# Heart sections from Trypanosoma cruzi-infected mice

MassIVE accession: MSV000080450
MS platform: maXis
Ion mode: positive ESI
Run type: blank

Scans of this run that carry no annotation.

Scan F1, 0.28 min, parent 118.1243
(90.092, 4)
(95.050, 1)
(100.115, 36)
(118.124, 100)

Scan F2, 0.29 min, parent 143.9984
(84.962, 54)
(102.973, 100)
(103.035, 5)
(120.951, 22)
(126.093, 15)
(128.110, 16)
(132.979, 25)

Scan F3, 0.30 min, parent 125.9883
(81.047, 6)
(82.060, 14)
(82.118, 3)
(84.962, 100)
(96.046, 10)
(102.971, 57)
(120.982, 8)

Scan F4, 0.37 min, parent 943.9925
(164.919, 6)
(291.075, 14)
(398.819, 14)
(429.770, 15)
(455.785, 12)
(503.740, 6)
(565.702, 7)
(573.774, 12)
(630.596, 10)
(652.949, 11)
(658.494, 11)
(690.451, 11)
(820.602, 11)
(848.653, 6)
(943.994, 100)

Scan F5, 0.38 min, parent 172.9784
(84.962, 100)
(85.015, 10)
(86.973, 10)
(88.020, 11)
(90.950, 11)
(92.967, 7)
(97.970, 16)
(99.092, 9)
(102.949, 8)
(105.936, 23)
(108.958, 9)
(113.941, 10)
(114.974, 14)
(115.977, 8)
(116.948, 8)
(117.938, 19)
(118.882, 7)
(118.994, 9)
(122.981, 11)
(124.949, 9)
(125.963, 15)
(131.979, 9)
(136.958, 7)
(140.980, 8)
(144.933, 7)
(146.965, 16)
(147.962, 11)
(154.964, 10)

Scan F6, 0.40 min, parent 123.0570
(80.050, 100)
(89.038, 6)
(94.069, 5)
(96.045, 30)
(123.057, 100)

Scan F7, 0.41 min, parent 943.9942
(158.966, 14)
(336.178, 9)
(357.750, 6)
(381.944, 10)
(463.653, 8)
(490.478, 6)
(538.790, 12)
(556.725, 11)
(565.927, 5)
(603.047, 11)
(604.745, 9)
(625.343, 8)
(642.668, 7)
(891.690, 14)
(924.892, 14)
(943.989, 100)

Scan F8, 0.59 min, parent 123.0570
(80.051, 84)
(81.055, 8)
(95.061, 6)
(96.046, 33)
(123.058, 100)

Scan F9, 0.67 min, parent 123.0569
(78.037, 6)
(80.051, 75)
(96.045, 9)
(123.057, 100)

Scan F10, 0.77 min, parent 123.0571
(79.053, 6)
(80.052, 95)
(96.045, 20)
(123.056, 100)

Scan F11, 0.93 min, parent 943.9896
(317.932, 9)
(362.833, 9)
(363.890, 6)
(364.950, 12)
(424.811, 14)
(452.485, 11)
(511.179, 5)
(511.595, 10)
(513.511, 4)
(513.900, 6)
(513.987, 4)
(547.253, 11)
(617.810, 8)
(642.566, 11)
(653.708, 6)
(660.964, 10)
(730.345, 10)
(770.672, 15)
(787.296, 5)
(848.511, 9)
(887.540, 6)
(943.995, 100)

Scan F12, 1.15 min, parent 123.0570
(78.035, 4)
(80.051, 88)
(81.057, 6)
(96.046, 21)
(123.056, 100)

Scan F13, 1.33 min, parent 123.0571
(78.038, 4)
(79.044, 5)
(80.052, 59)
(82.076, 4)
(88.022, 2)
(96.048, 15)
(96.997, 6)
(105.046, 4)
(106.963, 5)
(123.057, 100)

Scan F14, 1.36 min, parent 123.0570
(78.036, 27)
(80.051, 100)
(84.961, 7)
(88.995, 4)
(123.057, 71)

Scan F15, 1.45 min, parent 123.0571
(80.052, 29)
(81.073, 6)
(96.044, 16)
(106.031, 5)
(123.056, 100)

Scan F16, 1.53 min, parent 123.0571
(78.039, 13)
(80.052, 75)
(81.054, 5)
(84.964, 6)
(90.049, 5)
(96.044, 11)
(106.028, 4)
(117.010, 6)
(123.057, 100)

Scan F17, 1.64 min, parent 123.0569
(78.036, 9)
(80.051, 100)
(96.046, 16)
(123.058, 77)

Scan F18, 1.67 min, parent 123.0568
(78.034, 4)
(80.052, 50)
(81.057, 7)
(96.045, 14)
(123.057, 100)

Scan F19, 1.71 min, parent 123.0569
(78.033, 5)
(80.050, 22)
(103.056, 5)
(123.058, 100)

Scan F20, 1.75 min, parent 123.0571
(78.037, 9)
(80.050, 97)
(96.041, 20)
(97.011, 9)
(106.028, 5)
(123.058, 100)

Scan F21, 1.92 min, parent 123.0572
(78.036, 11)
(80.053, 97)
(96.045, 24)
(123.057, 100)

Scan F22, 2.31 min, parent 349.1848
(79.058, 13)
(81.073, 19)
(85.068, 27)
(97.063, 12)
(101.062, 12)
(103.056, 14)
(106.067, 23)
(112.085, 15)
(114.027, 14)
(118.065, 11)
(123.079, 13)
(127.043, 12)
(128.076, 13)
(137.102, 14)
(145.072, 11)
(147.000, 26)
(147.114, 16)
(153.035, 14)
(164.981, 11)
(174.056, 24)
(177.129, 17)
(214.128, 17)
(227.110, 12)
(230.045, 14)
(239.027, 15)
(289.161, 12)
(332.195, 12)
(349.186, 100)

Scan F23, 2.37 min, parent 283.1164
(95.051, 23)
(96.052, 11)
(105.071, 15)
(106.072, 14)
(107.031, 16)
(107.088, 13)
(109.068, 15)
(110.111, 13)
(111.082, 9)
(113.061, 19)
(118.939, 10)
(123.083, 100)
(131.088, 12)
(132.060, 14)
(135.082, 12)
(144.095, 10)
(158.025, 11)
(160.954, 10)
(167.044, 12)
(172.012, 10)
(177.053, 11)
(177.096, 11)
(181.051, 12)
(185.095, 9)
(207.109, 9)
(215.882, 9)
(235.186, 11)
(281.134, 10)

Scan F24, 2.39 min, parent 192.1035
(79.025, 14)
(91.056, 7)
(100.045, 6)
(105.048, 5)
(106.066, 12)
(107.055, 5)
(107.089, 6)
(108.085, 15)
(109.067, 5)
(116.977, 8)
(117.072, 4)
(119.059, 4)
(119.090, 3)
(125.061, 6)
(134.063, 30)
(135.044, 8)
(135.104, 5)
(135.932, 3)
(139.065, 6)
(146.065, 5)
(147.117, 10)
(149.083, 28)
(150.091, 17)
(164.113, 7)
(176.111, 5)
(181.074, 8)
(192.105, 100)

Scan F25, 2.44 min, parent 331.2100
(81.071, 34)
(83.015, 16)
(95.089, 28)
(97.066, 27)
(105.077, 17)
(109.066, 34)
(111.045, 31)
(111.082, 23)
(123.083, 31)
(125.062, 26)
(127.074, 17)
(137.099, 19)
(142.084, 17)
(146.110, 19)
(157.032, 18)
(163.122, 22)
(183.104, 23)
(184.955, 39)
(193.048, 16)
(193.098, 25)
(194.942, 18)
(197.023, 17)
(202.967, 42)
(212.952, 22)
(258.976, 18)
(292.107, 17)
(329.195, 46)
(331.207, 100)

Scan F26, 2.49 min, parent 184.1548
(81.073, 14)
(85.030, 10)
(85.066, 46)
(90.947, 13)
(95.088, 10)
(97.011, 9)
(109.951, 6)
(116.976, 8)
(118.968, 10)
(124.084, 11)
(125.099, 9)
(137.106, 12)
(149.996, 15)
(155.089, 5)
(156.139, 100)
(157.140, 18)
(170.026, 8)
(184.153, 6)

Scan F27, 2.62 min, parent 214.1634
(75.028, 37)
(77.005, 13)
(77.041, 17)
(79.022, 100)
(79.057, 14)
(80.024, 11)
(83.072, 9)
(84.048, 10)
(85.045, 12)
(89.044, 19)
(89.058, 12)
(93.038, 9)
(95.015, 18)
(96.994, 10)
(97.032, 21)
(97.049, 15)
(98.996, 9)
(103.059, 10)
(103.956, 10)
(105.037, 10)
(109.099, 10)
(111.060, 10)
(117.071, 27)
(118.979, 10)
(121.102, 10)
(151.113, 9)
(159.014, 9)
(201.096, 10)

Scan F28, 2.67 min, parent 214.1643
(75.028, 3)
(77.007, 14)
(77.046, 7)
(79.022, 100)
(80.025, 4)
(81.002, 13)
(84.961, 4)
(91.054, 4)
(93.037, 17)
(95.017, 11)
(95.072, 3)
(97.031, 17)
(97.050, 5)
(102.038, 4)
(103.038, 4)
(103.060, 7)
(105.045, 4)
(117.056, 5)
(117.074, 22)
(117.960, 3)
(121.071, 3)
(132.965, 4)
(135.093, 3)
(146.078, 4)
(155.092, 4)
(173.136, 6)
(191.146, 14)
(209.148, 4)

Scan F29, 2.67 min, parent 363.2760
(75.028, 7)
(93.037, 4)
(118.997, 4)
(121.013, 13)
(122.012, 5)
(123.012, 3)
(137.010, 23)
(138.991, 4)
(139.027, 7)
(153.002, 13)
(154.005, 3)
(155.022, 39)
(156.021, 8)
(157.001, 11)
(171.016, 100)
(172.015, 7)
(173.006, 3)
(251.149, 4)

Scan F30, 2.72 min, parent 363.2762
(93.044, 3)
(95.019, 3)
(107.086, 5)
(119.087, 5)
(121.015, 12)
(137.011, 32)
(139.003, 5)
(139.019, 4)
(153.007, 11)
(154.007, 7)
(155.021, 43)
(156.019, 6)
(156.999, 24)
(171.015, 100)
(172.015, 4)
(172.995, 8)
(173.048, 4)
(184.076, 5)
(189.026, 6)
(251.153, 4)

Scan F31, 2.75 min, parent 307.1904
(77.045, 9)
(79.058, 41)
(80.050, 10)
(81.034, 10)
(91.057, 14)
(92.052, 100)
(95.050, 12)
(104.968, 15)
(105.069, 10)
(108.045, 91)
(110.062, 24)
(111.073, 10)
(123.056, 17)
(124.054, 9)
(125.061, 10)
(127.042, 9)
(133.078, 11)
(141.058, 20)
(154.060, 11)
(156.075, 56)
(157.044, 11)
(179.069, 11)
(187.001, 20)
(189.131, 9)
(209.136, 11)
(224.043, 10)
(276.200, 10)
(307.188, 13)

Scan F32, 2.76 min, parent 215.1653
(75.027, 10)
(77.008, 27)
(79.022, 100)
(79.078, 4)
(85.047, 4)
(93.040, 8)
(95.017, 14)
(97.032, 11)
(97.066, 3)
(99.031, 4)
(109.071, 6)
(109.108, 7)
(117.075, 21)
(118.074, 4)
(126.070, 4)
(131.086, 5)
(158.999, 5)
(170.180, 4)
(191.151, 7)
(192.151, 12)
(207.053, 3)
(207.137, 5)

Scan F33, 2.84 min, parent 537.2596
(80.050, 7)
(81.073, 4)
(86.099, 7)
(91.054, 6)
(95.063, 4)
(95.089, 7)
(96.047, 12)
(97.067, 6)
(99.045, 7)
(104.070, 4)
(105.071, 5)
(107.088, 22)
(111.083, 5)
(113.005, 4)
(119.087, 69)
(120.092, 11)
(123.057, 100)
(124.059, 14)
(133.108, 5)
(135.085, 14)
(138.988, 4)
(143.011, 4)
(172.969, 5)
(184.076, 7)
(203.107, 4)
(265.186, 4)
(291.152, 4)
(415.204, 6)

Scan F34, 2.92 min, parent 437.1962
(81.022, 11)
(85.072, 18)
(91.054, 19)
(95.088, 11)
(106.073, 12)
(107.052, 13)
(109.100, 12)
(110.071, 13)
(116.059, 14)
(123.058, 11)
(123.084, 13)
(129.073, 18)
(139.035, 14)
(153.094, 13)
(160.121, 11)
(173.083, 10)
(174.089, 12)
(177.137, 18)
(189.128, 10)
(190.925, 11)
(213.144, 16)
(232.140, 24)
(281.104, 13)
(300.779, 12)
(307.153, 11)
(389.217, 13)
(391.141, 11)
(437.201, 100)

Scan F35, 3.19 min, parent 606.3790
(84.083, 4)
(86.098, 45)
(104.108, 8)
(125.001, 29)
(143.008, 4)
(184.076, 100)
(185.080, 6)
(606.386, 6)

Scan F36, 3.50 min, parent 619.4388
(81.036, 4)
(81.073, 7)
(86.098, 29)
(98.985, 6)
(104.109, 4)
(125.001, 31)
(184.075, 100)
(185.079, 4)
(619.439, 59)

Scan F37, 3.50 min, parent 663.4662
(81.035, 4)
(81.072, 2)
(83.088, 3)
(84.081, 3)
(86.099, 25)
(89.062, 3)
(91.055, 6)
(93.072, 3)
(95.052, 2)
(95.087, 3)
(105.046, 2)
(107.086, 3)
(119.053, 3)
(121.104, 2)
(125.003, 23)
(135.081, 4)
(139.078, 2)
(184.075, 69)
(185.078, 7)
(186.078, 3)
(291.021, 2)
(310.321, 3)
(341.315, 4)
(479.329, 3)
(521.392, 7)
(644.393, 2)
(660.421, 4)
(663.466, 100)

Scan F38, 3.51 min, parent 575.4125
(78.052, 2)
(86.061, 2)
(86.099, 19)
(97.029, 2)
(111.122, 3)
(124.021, 3)
(124.997, 7)
(133.088, 3)
(136.085, 3)
(141.010, 3)
(143.088, 5)
(148.048, 2)
(151.112, 2)
(155.014, 2)
(163.065, 3)
(169.015, 2)
(184.076, 20)
(187.095, 3)
(190.020, 2)
(191.043, 2)
(229.116, 3)
(267.121, 2)
(359.210, 3)
(439.367, 2)
(459.326, 2)
(502.278, 2)
(573.358, 3)
(575.417, 100)

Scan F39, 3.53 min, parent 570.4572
(81.072, 13)
(86.099, 21)
(89.062, 100)
(91.054, 14)
(107.072, 14)
(115.093, 13)
(121.103, 13)
(129.102, 14)
(133.087, 50)
(141.070, 23)
(161.060, 14)
(169.016, 13)
(176.932, 13)
(177.118, 25)
(184.074, 41)
(231.086, 14)
(233.094, 14)
(234.976, 13)
(312.929, 19)
(341.222, 17)
(371.222, 34)
(372.240, 17)
(393.207, 22)
(425.330, 13)
(426.333, 20)
(442.215, 13)
(458.042, 13)
(540.308, 16)

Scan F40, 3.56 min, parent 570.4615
(83.087, 32)
(85.032, 59)
(86.099, 100)
(88.041, 43)
(89.063, 81)
(91.062, 40)
(99.047, 46)
(108.077, 47)
(109.103, 31)
(123.118, 48)
(124.999, 92)
(129.055, 35)
(133.091, 90)
(135.079, 36)
(140.145, 31)
(149.094, 36)
(152.058, 35)
(184.072, 52)
(185.086, 37)
(202.925, 36)
(220.118, 34)
(221.017, 37)
(294.952, 36)
(371.231, 92)
(426.343, 55)
(443.248, 41)
(553.437, 34)
(568.348, 45)

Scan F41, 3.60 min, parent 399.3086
(84.057, 9)
(93.070, 8)
(98.964, 8)
(100.990, 6)
(106.989, 6)
(107.090, 9)
(109.099, 9)
(119.063, 6)
(120.979, 5)
(125.095, 5)
(133.004, 7)
(142.911, 8)
(151.154, 9)
(157.000, 6)
(160.113, 8)
(168.978, 6)
(181.163, 5)
(184.074, 15)
(184.919, 8)
(187.901, 7)
(193.988, 4)
(197.917, 8)
(251.058, 8)
(256.005, 10)
(256.930, 5)
(321.289, 4)
(338.978, 5)
(399.310, 100)

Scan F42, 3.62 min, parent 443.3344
(86.102, 6)
(93.047, 7)
(95.051, 5)
(110.069, 5)
(130.998, 4)
(132.999, 5)
(135.074, 5)
(140.992, 5)
(155.012, 5)
(164.082, 7)
(175.009, 3)
(178.041, 5)
(180.926, 7)
(183.007, 5)
(184.071, 4)
(188.928, 3)
(193.078, 5)
(243.119, 4)
(247.948, 5)
(334.035, 4)
(336.184, 5)
(361.347, 4)
(380.858, 3)
(387.167, 3)
(406.110, 4)
(406.365, 6)
(441.318, 5)
(443.333, 100)

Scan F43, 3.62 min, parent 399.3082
(81.036, 4)
(83.053, 5)
(95.087, 4)
(97.102, 12)
(98.983, 7)
(106.064, 6)
(107.088, 13)
(109.100, 6)
(119.085, 5)
(133.053, 6)
(144.006, 6)
(151.154, 7)
(152.055, 5)
(161.013, 6)
(173.926, 8)
(184.932, 6)
(192.921, 5)
(214.250, 5)
(264.269, 6)
(305.027, 5)
(334.319, 5)
(341.206, 5)
(341.236, 7)
(353.328, 4)
(399.308, 100)

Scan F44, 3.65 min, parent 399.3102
(86.099, 8)
(106.056, 9)
(121.042, 11)
(121.102, 9)
(123.122, 14)
(124.999, 6)
(132.092, 13)
(145.102, 10)
(186.088, 11)
(193.021, 15)
(199.069, 3)
(202.165, 9)
(205.912, 8)
(219.181, 15)
(227.088, 20)
(262.951, 7)
(273.818, 7)
(277.967, 11)
(311.297, 9)
(321.166, 9)
(379.325, 9)
(397.228, 12)
(399.315, 100)

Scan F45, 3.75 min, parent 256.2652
(74.939, 4)
(86.060, 6)
(88.076, 9)
(95.086, 5)
(97.066, 5)
(103.055, 6)
(111.084, 11)
(123.084, 5)
(125.096, 5)
(129.070, 4)
(135.970, 4)
(136.127, 5)
(189.130, 4)
(201.213, 6)
(213.041, 4)
(256.267, 100)

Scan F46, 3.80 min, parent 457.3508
(86.097, 4)
(91.057, 6)
(95.085, 4)
(132.007, 5)
(133.106, 5)
(152.972, 6)
(156.145, 6)
(175.015, 13)
(185.069, 3)
(189.057, 4)
(190.966, 4)
(198.939, 3)
(208.031, 5)
(209.013, 2)
(209.136, 5)
(215.024, 3)
(246.950, 3)
(248.055, 6)
(261.139, 6)
(287.137, 5)
(308.802, 6)
(323.171, 5)
(363.121, 7)
(374.738, 5)
(379.123, 4)
(420.234, 3)
(457.350, 100)

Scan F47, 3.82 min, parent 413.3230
(103.058, 10)
(119.087, 7)
(125.010, 9)
(135.086, 5)
(147.001, 7)
(157.093, 6)
(171.025, 7)
(175.020, 6)
(176.099, 8)
(184.075, 7)
(185.080, 8)
(205.934, 7)
(223.203, 8)
(228.946, 6)
(231.086, 12)
(233.126, 5)
(266.110, 6)
(268.102, 6)
(315.876, 5)
(410.084, 5)
(411.398, 3)
(413.322, 100)

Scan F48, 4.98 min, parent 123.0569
(80.051, 80)
(96.049, 14)
(105.067, 8)
(106.026, 6)
(123.057, 100)

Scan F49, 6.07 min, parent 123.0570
(75.938, 10)
(80.052, 69)
(83.059, 9)
(105.070, 11)
(123.057, 100)

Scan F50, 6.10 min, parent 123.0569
(78.030, 5)
(80.050, 36)
(83.064, 6)
(106.067, 9)
(107.062, 7)
(107.951, 7)
(121.091, 8)
(123.058, 100)

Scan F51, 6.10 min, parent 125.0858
(79.042, 39)
(81.056, 39)
(82.945, 24)
(83.062, 24)
(85.058, 29)
(125.085, 100)
